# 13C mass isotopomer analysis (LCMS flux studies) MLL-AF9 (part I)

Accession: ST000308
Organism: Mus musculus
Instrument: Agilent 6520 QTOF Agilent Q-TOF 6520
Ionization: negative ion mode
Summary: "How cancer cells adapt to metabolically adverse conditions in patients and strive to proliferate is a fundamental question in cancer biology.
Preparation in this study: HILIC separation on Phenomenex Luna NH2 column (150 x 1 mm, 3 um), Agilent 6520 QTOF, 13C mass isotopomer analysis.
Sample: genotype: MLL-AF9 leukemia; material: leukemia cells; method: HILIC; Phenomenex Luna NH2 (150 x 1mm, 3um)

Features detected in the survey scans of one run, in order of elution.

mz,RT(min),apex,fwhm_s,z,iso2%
146.863,21.87,3.4e3,6,-,-
283.264,21.87,1.3e3,15,-,-
197.808,21.92,1.6e3,17,-,-
484.874,21.96,1.4e3,10,-,-
275.935,21.97,1.7e3,9,-,-
210.931,21.99,3.2e3,133,-,-
155.947,21.99,1.2e3,21,-,-
217.001,22.04,3.6e3,271,-,-
329.920,22.06,4.2e3,357,-,-
195.808,22.07,1.4e3,10,-,-
277.928,22.09,1.6e3,8,-,-
283.264,22.11,1.4e3,16,-,-
275.933,22.14,2.3e3,239,-,-
307.078,22.21,1.7e3,118,-,-
313.906,22.26,3.5e3,276,-,-
234.922,22.29,2.1e3,103,-,-
195.809,22.29,1.4e3,119,-,-
274.052,22.31,1.3e3,59,-,-
198.952,22.41,3.2e3,334,-,-
275.935,22.41,2.1e3,11,-,-
379.907,22.42,2.7e3,268,-,-
174.953,22.46,2.9e3,56,-,-
286.910,22.49,2.2e3,106,-,-
381.904,22.54,1.8e3,170,-,-
277.929,22.57,1.6e3,49,-,-
248.971,22.61,2.2e3,90,-,-
234.919,22.64,2.2e3,6,-,-
318.886,22.64,1.9e3,56,-,-
156.945,22.69,1.3e3,16,-,-
214.912,22.71,2.7e3,243,1,-
380.904,22.76,5.4e3,304,-,-
175.041,22.76,3.8e3,119,-,-
362.893,22.79,1.7e3,156,-,-
470.254,22.82,1.3e3,43,-,-
233.923,22.91,2.4e3,86,-,-
283.261,22.91,1.2e3,43,-,-
292.889,22.92,1.4e3,26,-,-
337.894,22.94,2.3e3,20,-,-
333.914,23.01,1.4e3,45,-,-
288.908,23.01,1.4e3,102,-,-
156.943,23.01,1.3e3,5,-,-
146.865,23.04,3.4e3,212,-,-
207.070,23.12,1.7e3,7,-,-
434.891,23.14,2.4e3,116,-,-
249.035,23.16,1.5e3,30,-,-
233.925,23.17,2.4e3,17,-,-
148.860,23.19,1.5e3,10,-,-
315.904,23.21,1.2e3,258,-,-
439.874,23.29,2.5e3,233,-,-
441.870,23.29,2.0e3,130,-,-
484.878,23.29,1.5e3,183,-,-
381.906,23.39,1.6e3,11,-,-
277.928,23.49,1.3e3,17,-,-
141.015,23.51,1.2e3,24,-,-
278.927,23.52,1.3e3,48,-,-
196.901,23.66,2.2e3,279,-,-
130.888,23.66,1.9e3,336,-,-
288.908,23.72,1.3e3,20,-,-
283.260,23.72,1.3e3,19,-,-
311.910,23.79,3.6e3,272,-,-
255.232,23.82,1.4e3,11,-,-
277.929,23.82,1.4e3,18,-,-
329.090,23.82,1.2e3,39,-,-
174.954,23.84,2.9e3,59,-,-
434.893,23.84,1.4e3,26,-,-
440.870,23.92,5.0e3,315,1,-
318.886,23.99,1.7e3,193,-,-
314.904,24.01,5.9e3,387,-,-
503.277,24.04,1.3e3,22,-,-
156.943,24.12,1.7e3,152,-,-
277.929,24.26,1.4e3,108,-,-
434.890,24.34,1.3e3,33,-,-
249.036,24.41,1.5e3,68,-,-
195.809,24.41,1.2e3,77,-,-
307.077,24.42,1.3e3,42,-,-
337.896,24.44,3.3e3,266,-,-
288.907,24.59,1.5e3,63,-,-
283.260,24.71,1.3e3,33,-,-
335.900,24.72,3.2e3,294,-,-
174.954,24.76,3.5e3,93,-,-
434.892,24.86,1.2e3,19,1,-
338.894,24.91,2.4e3,208,-,-
283.263,25.09,1.4e3,44,-,-
311.910,25.14,3.4e3,26,-,-
288.909,25.16,1.6e3,13,-,-
292.889,25.27,1.9e3,146,-,-
249.036,25.27,1.4e3,12,-,-
128.891,25.32,1.8e3,214,-,-
311.909,25.37,3.0e3,74,-,-
518.847,25.37,1.4e3,167,-,-
255.231,25.44,2.3e3,123,-,-
263.004,25.52,1.5e3,116,-,-
274.879,25.81,1.3e3,48,-,-
396.863,25.89,2.4e3,267,-,-
338.894,25.92,2.4e3,61,-,-
275.933,25.92,1.5e3,48,-,-
196.899,25.92,1.5e3,11,-,-
315.903,26.07,1.2e3,49,-,-
981.019,26.14,3.7e3,174,-,-
209.931,26.17,1.4e3,29,-,-
329.090,26.17,1.3e3,35,-,-
210.930,26.19,4.2e3,261,-,-
234.921,26.21,2.7e3,217,-,-
288.908,26.21,1.8e3,67,-,-
209.933,26.21,1.3e3,26,-,-
156.945,26.21,1.2e3,31,-,-
423.092,26.22,1.4e3,45,-,-
174.954,26.24,3.2e3,58,-,-
263.003,26.27,1.6e3,29,-,-
274.878,26.29,1.3e3,25,-,-
379.910,26.31,1.2e3,9,-,-
286.910,26.32,3.7e3,231,-,-
634.254,26.32,1.3e3,7,-,-
552.217,26.32,1.3e3,14,-,-
136.935,26.34,5.9e3,256,-,-
292.890,26.34,3.2e3,34,-,-
233.922,26.34,2.8e3,60,-,-
310.899,26.34,1.5e3,34,-,-
331.099,26.34,1.3e3,16,-,-
173.956,26.36,3.4e3,249,-,-
234.921,26.36,2.4e3,12,-,-
486.246,26.36,2.0e3,13,-,-
639.286,26.37,1.3e3,8,-,-
155.945,26.39,2.2e3,204,-,-
708.353,26.39,1.4e3,6,-,-
607.235,26.39,1.3e3,10,1,-
489.268,26.41,1.9e3,18,-,-
721.344,26.42,2.1e3,16,-,-
723.353,26.44,2.3e3,26,1,-
693.338,26.44,2.2e3,22,-,-
681.331,26.44,1.8e3,12,-,-
380.989,26.44,1.4e3,20,-,-
705.342,26.46,3.0e3,16,1,-
680.317,26.46,2.6e3,17,-,-
162.837,26.46,2.5e3,132,-,-
695.330,26.46,1.8e3,25,-,-
621.279,26.46,1.7e3,10,-,-
543.286,26.46,1.4e3,19,-,-
707.351,26.47,2.9e3,23,-,-
678.311,26.47,2.3e3,11,-,-
703.336,26.47,2.2e3,10,-,-
739.347,26.47,2.1e3,8,-,-
704.339,26.47,1.6e3,10,-,-
679.330,26.47,1.6e3,12,-,-
722.347,26.47,1.5e3,18,-,-
874.401,26.47,1.4e3,34,-,-
840.387,26.47,1.4e3,4,-,-
856.410,26.47,1.3e3,13,-,-
717.343,26.47,1.3e3,8,1,-
268.155,26.49,2.6e3,7,-,-
160.843,26.49,2.4e3,10,-,-
738.347,26.49,2.0e3,12,-,-
527.277,26.49,2.0e3,50,-,-
648.295,26.49,1.8e3,11,-,-
719.355,26.49,1.7e3,20,1,-
736.357,26.49,1.7e3,14,-,-
710.334,26.49,1.6e3,9,-,-
696.320,26.49,1.6e3,22,-,-
754.356,26.49,1.4e3,8,-,-
751.353,26.49,1.3e3,13,-,-
813.394,26.49,1.2e3,38,-,-
709.349,26.51,2.4e3,30,-,-
682.316,26.51,1.9e3,20,-,-
692.332,26.51,1.8e3,10,-,-
794.382,26.51,1.4e3,18,-,-
767.366,26.51,1.4e3,21,-,-
811.398,26.51,1.4e3,9,-,-
698.327,26.51,1.4e3,10,-,-
662.324,26.52,2.5e3,12,-,-
855.428,26.52,2.1e3,25,-,-
737.354,26.52,1.9e3,21,-,-
675.339,26.52,1.8e3,19,-,-
781.374,26.52,1.6e3,8,-,-
795.380,26.52,1.5e3,12,1,-
683.330,26.52,1.4e3,45,-,-
740.351,26.52,1.4e3,15,-,-
662.313,26.54,2.5e3,14,-,-
711.337,26.54,2.1e3,22,-,-
725.348,26.54,1.9e3,22,-,-
694.327,26.54,1.6e3,17,-,-
648.302,26.54,1.6e3,19,-,-
634.274,26.54,1.5e3,15,-,-
712.331,26.54,1.4e3,28,-,-
853.413,26.54,1.4e3,15,1,-
651.336,26.54,1.3e3,20,-,-
293.175,26.56,5.2e3,7,1,-
661.369,26.56,2.7e3,46,-,-
160.840,26.56,2.6e3,135,-,-
769.364,26.56,2.1e3,19,-,-
692.343,26.56,1.7e3,22,-,-
771.366,26.56,1.5e3,25,1,56
676.332,26.56,1.5e3,29,-,-
329.149,26.56,1.5e3,9,-,-
857.417,26.56,1.4e3,26,-,-
949.435,26.56,1.4e3,24,-,-
871.421,26.56,1.3e3,21,-,-
165.040,26.56,1.2e3,12,-,-
697.344,26.57,2.7e3,44,-,-
171.137,26.57,1.9e3,8,-,-
727.354,26.57,1.8e3,41,-,-
